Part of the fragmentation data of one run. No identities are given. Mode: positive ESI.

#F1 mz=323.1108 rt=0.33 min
- 84.0460 [241]
- 102.0565 [164]
- 104.0517 [52]
- 113.0350 [56]
- 116.9625 [77]
- 130.0502 [574]
- 133.0287 [84]
- 133.9666 [47]
- 134.0443 [57]
- 134.9754 [67]
- 137.0490 [101]
- 145.0196 [70]
- 148.0610 [999]
- 149.0658 [53]
- 150.0576 [262]
- 151.9766 [66]
- 158.9892 [46]
- 160.9892 [59]
- 163.0258 [53]
- 176.0390 [55]
- 194.0381 [45]
- 206.9921 [54]

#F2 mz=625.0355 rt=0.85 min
- 331.9533 [11]
- 393.9712 [20]
- 413.9772 [15]
- 415.9723 [16]
- 455.9881 [21]
- 475.9940 [25]
- 477.9898 [42]
- 540.0060 [108]
- 541.0095 [14]
- 558.0168 [40]
- 622.0288 [999]
- 623.0317 [178]

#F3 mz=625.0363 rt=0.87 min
- 331.9539 [12]
- 393.9708 [22]
- 413.9766 [14]
- 415.9723 [16]
- 455.9883 [22]
- 475.9930 [25]
- 477.9890 [42]
- 540.0060 [111]
- 541.0098 [18]
- 558.0170 [40]
- 622.0286 [999]
- 623.0315 [180]

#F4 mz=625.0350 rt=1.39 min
- 331.9550 [11]
- 351.9616 [10]
- 393.9703 [25]
- 413.9764 [18]
- 415.9716 [16]
- 455.9880 [20]
- 475.9952 [25]
- 477.9900 [41]
- 540.0058 [117]
- 541.0089 [14]
- 558.0170 [40]
- 622.0288 [999]
- 623.0321 [177]

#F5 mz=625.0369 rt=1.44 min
- 331.9539 [14]
- 393.9713 [24]
- 413.9773 [18]
- 415.9733 [16]
- 455.9867 [19]
- 475.9945 [24]
- 477.9895 [44]
- 540.0065 [115]
- 541.0090 [14]
- 558.0165 [39]
- 622.0290 [999]
- 623.0322 [184]

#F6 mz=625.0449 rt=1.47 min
- 331.9543 [14]
- 351.9617 [10]
- 393.9706 [23]
- 413.9768 [17]
- 415.9743 [15]
- 455.9877 [23]
- 475.9937 [27]
- 477.9892 [44]
- 540.0063 [118]
- 541.0076 [16]
- 558.0155 [43]
- 622.0292 [999]
- 623.0316 [180]

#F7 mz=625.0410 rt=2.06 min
- 331.9538 [12]
- 351.9603 [11]
- 393.9715 [23]
- 413.9763 [17]
- 415.9727 [17]
- 455.9872 [22]
- 475.9939 [25]
- 477.9891 [46]
- 540.0059 [111]
- 541.0089 [14]
- 558.0167 [42]
- 622.0291 [999]
- 623.0316 [189]

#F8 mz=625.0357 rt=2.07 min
- 393.9711 [22]
- 413.9769 [18]
- 415.9726 [17]
- 455.9879 [23]
- 475.9938 [24]
- 477.9895 [45]
- 540.0063 [120]
- 541.0093 [15]
- 558.0165 [44]
- 622.0287 [999]
- 623.0320 [187]

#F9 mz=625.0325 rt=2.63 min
- 331.9536 [10]
- 393.9711 [20]
- 413.9764 [14]
- 415.9720 [16]
- 455.9864 [22]
- 475.9939 [24]
- 477.9896 [43]
- 540.0059 [111]
- 541.0079 [13]
- 558.0157 [37]
- 622.0289 [999]
- 623.0319 [184]

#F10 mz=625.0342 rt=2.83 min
- 331.9535 [11]
- 393.9709 [24]
- 413.9767 [14]
- 415.9722 [16]
- 455.9889 [20]
- 475.9941 [23]
- 477.9894 [43]
- 540.0061 [112]
- 541.0100 [16]
- 558.0172 [41]
- 622.0289 [999]
- 623.0317 [183]

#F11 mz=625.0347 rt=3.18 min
- 331.9539 [12]
- 393.9706 [24]
- 413.9771 [16]
- 415.9732 [16]
- 455.9883 [20]
- 475.9938 [22]
- 477.9899 [41]
- 540.0058 [116]
- 541.0101 [15]
- 558.0170 [42]
- 622.0291 [999]
- 623.0320 [185]

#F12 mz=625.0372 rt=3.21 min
- 331.9533 [12]
- 393.9700 [20]
- 413.9771 [16]
- 415.9722 [15]
- 455.9874 [20]
- 475.9935 [23]
- 477.9888 [44]
- 540.0062 [114]
- 541.0088 [14]
- 558.0173 [42]
- 622.0292 [999]
- 623.0313 [189]

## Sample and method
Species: Mus musculus
Acquired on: impact
Study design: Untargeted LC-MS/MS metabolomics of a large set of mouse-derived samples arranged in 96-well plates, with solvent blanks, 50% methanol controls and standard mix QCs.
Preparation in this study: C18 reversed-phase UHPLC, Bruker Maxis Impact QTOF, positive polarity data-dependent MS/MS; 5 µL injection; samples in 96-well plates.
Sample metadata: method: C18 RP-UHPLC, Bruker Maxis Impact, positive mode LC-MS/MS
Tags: GNPS, Metabolomics, mus musculus
